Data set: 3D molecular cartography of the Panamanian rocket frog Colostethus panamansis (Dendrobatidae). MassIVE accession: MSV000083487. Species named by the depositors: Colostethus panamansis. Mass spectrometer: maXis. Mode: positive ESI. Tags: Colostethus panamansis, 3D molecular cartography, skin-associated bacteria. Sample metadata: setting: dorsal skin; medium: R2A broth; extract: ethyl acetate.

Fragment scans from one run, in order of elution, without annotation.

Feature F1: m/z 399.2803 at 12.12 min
95.0854 : 43.0; 149.1329 : 36.6; 155.9585 : 35.0; 193.0791 : 39.4; 199.0334 : 35.0; 244.0737 : 35.3; 291.1752 : 100.0; 293.1743 : 36.6; 319.2902 : 41.4; 336.2303 : 77.1; 343.2163 : 32.9; 397.1743 : 35.3; 397.2754 : 38.1; 397.3226 : 44.6

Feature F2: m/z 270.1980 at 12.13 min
112.0767 : 3.8; 126.0918 : 6.8; 140.1074 : 16.8; 144.0928 : 5.1; 167.0679 : 5.3; 167.1185 : 11.4; 168.1006 : 40.1; 169.1108 : 3.5; 207.1494 : 16.8; 210.1234 : 4.4; 224.1235 : 5.2; 225.1589 : 100.0; 226.1421 : 8.1; 226.1628 : 10.5

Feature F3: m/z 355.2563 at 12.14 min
126.0887 : 37.2; 151.1020 : 33.7; 177.0952 : 38.8; 187.1326 : 41.6; 193.0767 : 34.1; 235.1001 : 45.1; 243.1590 : 37.6; 249.9854 : 44.3; 269.1470 : 40.4; 310.1090 : 33.3; 310.2085 : 100.0; 353.1486 : 49.0; 353.1766 : 39.6; 353.3649 : 42.7

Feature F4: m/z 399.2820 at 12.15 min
107.0849 : 37.3; 125.0195 : 46.7; 127.0216 : 30.5; 133.1046 : 38.9; 139.9573 : 36.0; 150.1299 : 31.9; 169.1133 : 29.2; 193.0831 : 30.3; 206.1127 : 29.2; 243.0656 : 34.3; 245.1537 : 30.8; 291.1663 : 86.0; 336.2267 : 100.0; 397.3289 : 34.6

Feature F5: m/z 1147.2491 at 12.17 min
223.0635 : 13.2; 299.0601 : 40.4; 355.0688 : 100.0; 356.0698 : 31.0; 357.0683 : 18.7; 359.0249 : 26.2; 371.1009 : 67.6; 372.1016 : 28.7; 373.0865 : 22.3; 429.0882 : 50.3; 430.0899 : 18.2; 431.0879 : 12.7; 445.1198 : 40.6; 446.1199 : 13.9

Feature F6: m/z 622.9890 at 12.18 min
289.9445 : 10.9; 322.2678 : 24.8; 331.9538 : 20.0; 333.9482 : 8.7; 351.9617 : 14.4; 393.9733 : 15.0; 413.9795 : 13.2; 415.9701 : 14.6; 455.9886 : 18.2; 475.9969 : 18.3; 477.9873 : 29.3; 540.0053 : 100.0; 541.0085 : 12.0; 558.0133 : 35.1

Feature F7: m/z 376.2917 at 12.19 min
121.1001 : 4.4; 151.0802 : 4.5; 154.0855 : 4.0; 170.0867 : 6.0; 183.1138 : 6.1; 183.1421 : 4.4; 223.1504 : 4.0; 255.1734 : 3.8; 291.1914 : 4.8; 303.1407 : 4.3; 307.2015 : 4.7; 313.1818 : 6.0; 317.1622 : 6.5; 374.3019 : 100.0

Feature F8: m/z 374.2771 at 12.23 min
99.0433 : 71.6; 111.0814 : 83.3; 113.0591 : 69.5; 115.0742 : 63.9; 135.1310 : 64.6; 138.1398 : 64.6; 153.0871 : 66.0; 195.1510 : 81.3; 215.0740 : 66.0; 215.1415 : 100.0; 228.0226 : 92.4; 228.9986 : 98.7; 311.2070 : 75.0; 372.0627 : 68.1

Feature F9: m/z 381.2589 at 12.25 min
126.0917 : 9.5; 178.0918 : 8.5; 206.1170 : 18.4; 225.1600 : 7.6; 234.1106 : 38.3; 263.1408 : 11.0; 264.1732 : 7.5; 279.1673 : 23.2; 291.1684 : 42.7; 292.1704 : 12.7; 293.1753 : 7.8; 336.2284 : 100.0; 337.2311 : 30.5; 379.2722 : 7.6

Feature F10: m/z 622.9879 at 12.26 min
274.9300 : 9.1; 311.9466 : 6.4; 331.9512 : 12.9; 333.9485 : 6.4; 393.9716 : 22.2; 413.9722 : 10.2; 415.9779 : 9.9; 455.9861 : 14.6; 457.9784 : 7.8; 475.9879 : 20.6; 477.9881 : 30.4; 540.0045 : 100.0; 541.0132 : 15.1; 558.0168 : 34.1

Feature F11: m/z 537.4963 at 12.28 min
281.2950 : 17.4; 282.2784 : 100.0; 283.2822 : 20.5; 299.3029 : 13.8; 300.3044 : 5.9

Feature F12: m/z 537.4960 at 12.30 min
254.2477 : 4.0; 281.2935 : 9.9; 282.2774 : 100.0; 283.2828 : 20.3; 299.3056 : 10.5; 300.3094 : 3.2

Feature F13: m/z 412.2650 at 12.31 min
376.3184 : 100.0; 377.3192 : 24.0

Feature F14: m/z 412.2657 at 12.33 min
376.3166 : 100.0; 377.3206 : 19.6; 378.3214 : 3.1

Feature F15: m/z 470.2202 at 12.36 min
115.0751 : 7.3; 121.0639 : 8.4; 123.0422 : 8.0; 125.0230 : 7.2; 210.1374 : 8.5; 254.1419 : 8.6; 256.1056 : 7.7; 376.3160 : 100.0; 376.4037 : 7.4; 377.3186 : 14.0; 410.2711 : 9.0; 412.2974 : 8.4; 413.3054 : 9.4; 468.3758 : 9.1

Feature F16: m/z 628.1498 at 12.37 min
167.0551 : 15.9; 223.0621 : 42.7; 225.0420 : 32.9; 285.0088 : 33.1; 286.0168 : 17.0; 299.0593 : 64.0; 303.0239 : 14.1; 355.0696 : 100.0; 356.0735 : 13.5; 357.0655 : 13.8; 359.0305 : 32.2; 371.1000 : 29.6; 372.1051 : 12.0; 415.2567 : 16.8

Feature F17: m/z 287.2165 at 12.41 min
95.0852 : 27.9; 121.1005 : 38.6; 123.0807 : 35.3; 135.0855 : 24.4; 137.0940 : 31.4; 163.1147 : 50.1; 165.1296 : 46.2; 168.0992 : 48.5; 207.1478 : 34.9; 223.1576 : 23.6; 225.1623 : 100.0; 226.1432 : 31.8; 229.1930 : 25.9; 231.1773 : 28.5

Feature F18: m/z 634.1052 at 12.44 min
167.0565 : 31.3; 223.0637 : 60.0; 224.0648 : 46.3; 288.0072 : 41.1; 299.0633 : 51.0; 301.0587 : 73.1; 302.0611 : 37.9; 355.0744 : 32.3; 356.0724 : 65.4; 357.0688 : 100.0; 358.0681 : 79.1; 359.0645 : 53.0; 361.0292 : 35.5; 373.0944 : 32.0

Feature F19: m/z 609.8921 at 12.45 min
117.0914 : 40.9; 167.0510 : 17.2; 175.1327 : 17.2; 223.0636 : 57.3; 233.1722 : 52.8; 239.0939 : 19.9; 285.0060 : 24.0; 286.0118 : 16.8; 299.0605 : 23.8; 355.0695 : 100.0; 356.0685 : 56.6; 359.0307 : 25.0; 371.0988 : 39.3; 373.0915 : 24.4

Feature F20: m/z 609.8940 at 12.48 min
123.0443 : 36.8; 181.0872 : 42.0; 219.1346 : 33.6; 223.0704 : 36.1; 239.0907 : 43.3; 291.2199 : 46.3; 323.3041 : 30.8; 355.0711 : 100.0; 359.0300 : 35.1; 360.0515 : 34.6; 418.9966 : 33.6; 434.3468 : 38.3; 517.2937 : 63.4; 593.3365 : 30.6

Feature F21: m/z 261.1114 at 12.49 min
149.1046 : 74.5; 164.0943 : 72.5; 176.1062 : 98.0; 179.1110 : 100.0; 217.1308 : 98.0; 218.1748 : 73.5; 248.0924 : 68.4

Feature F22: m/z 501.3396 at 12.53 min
101.0781 : 47.5; 107.0873 : 49.8; 124.0774 : 58.7; 135.0729 : 53.8; 137.0622 : 43.9; 139.0742 : 47.5; 211.0236 : 54.2; 229.0174 : 47.5; 247.0082 : 54.2; 339.1449 : 46.2; 398.2287 : 47.5; 401.2240 : 100.0; 457.2739 : 68.6; 461.2778 : 49.3

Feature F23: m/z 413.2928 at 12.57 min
151.1417 : 62.4; 153.0549 : 53.7; 157.9704 : 45.1; 165.0515 : 43.5; 177.1409 : 60.2; 193.0859 : 62.9; 213.1089 : 48.9; 219.1340 : 62.4; 223.2054 : 43.5; 225.1054 : 44.6; 237.1506 : 50.5; 265.0996 : 63.4; 376.3249 : 44.6; 411.1964 : 100.0

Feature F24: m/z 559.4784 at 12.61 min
95.0842 : 48.2; 136.0632 : 100.0; 137.0574 : 33.0; 163.0580 : 33.3; 171.1004 : 30.1; 196.1397 : 35.0; 204.1197 : 35.3; 209.0896 : 41.1; 211.1052 : 33.7; 221.1168 : 40.8; 239.0130 : 36.9; 268.9957 : 29.4; 343.2260 : 32.0; 471.4157 : 33.7

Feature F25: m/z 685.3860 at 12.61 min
133.0826 : 67.5; 147.1155 : 50.2; 163.1116 : 54.8; 209.2380 : 52.7; 235.0897 : 48.9; 245.2302 : 66.6; 345.0081 : 63.7; 345.1543 : 46.4; 552.3360 : 100.0; 553.3290 : 77.2; 609.3928 : 72.5; 662.3589 : 55.3; 665.4483 : 67.9; 682.2933 : 56.9

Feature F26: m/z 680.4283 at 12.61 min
129.1005 : 4.9; 439.2016 : 15.2; 495.2644 : 100.0; 496.2680 : 33.3; 551.3277 : 95.3; 552.3275 : 42.4; 553.3364 : 4.4; 607.3884 : 62.1; 608.3986 : 18.0; 609.3863 : 7.7; 663.4509 : 21.7; 664.4514 : 18.1; 678.3386 : 4.2; 678.4304 : 4.1

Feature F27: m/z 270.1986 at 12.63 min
96.0826 : 3.5; 98.0619 : 5.1; 108.0816 : 3.4; 126.0907 : 7.2; 140.1051 : 24.1; 155.0664 : 3.3; 167.1178 : 24.8; 168.1019 : 23.1; 169.0998 : 7.7; 207.1486 : 26.3; 225.1590 : 100.0; 226.1423 : 30.5

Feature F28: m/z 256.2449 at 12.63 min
102.0932 : 22.1; 103.0930 : 16.6; 111.0429 : 15.5; 111.0829 : 23.1; 135.0847 : 17.8; 136.0831 : 18.3; 144.1352 : 26.4; 146.0970 : 13.8; 155.0688 : 36.1; 164.1401 : 14.3; 172.1706 : 28.5; 210.1087 : 26.6; 212.1280 : 100.0; 238.1287 : 15.5

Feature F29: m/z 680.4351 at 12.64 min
439.2056 : 12.9; 440.1940 : 5.6; 495.2667 : 100.0; 496.2664 : 17.7; 497.2750 : 5.1; 551.3270 : 75.3; 552.3311 : 28.1; 553.3434 : 5.0; 607.3945 : 46.1; 608.3933 : 18.8; 609.3993 : 4.8; 663.4543 : 39.3; 664.4594 : 22.4; 665.4677 : 4.7

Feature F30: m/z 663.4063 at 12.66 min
313.1272 : 9.0; 363.1779 : 11.2; 379.3552 : 9.1; 383.1375 : 13.1; 439.1997 : 37.8; 440.2031 : 11.3; 495.2693 : 100.0; 496.2656 : 24.0; 551.3229 : 36.4; 552.3260 : 19.2; 607.3882 : 44.5; 608.3823 : 18.1; 661.4381 : 11.1; 661.5081 : 13.9
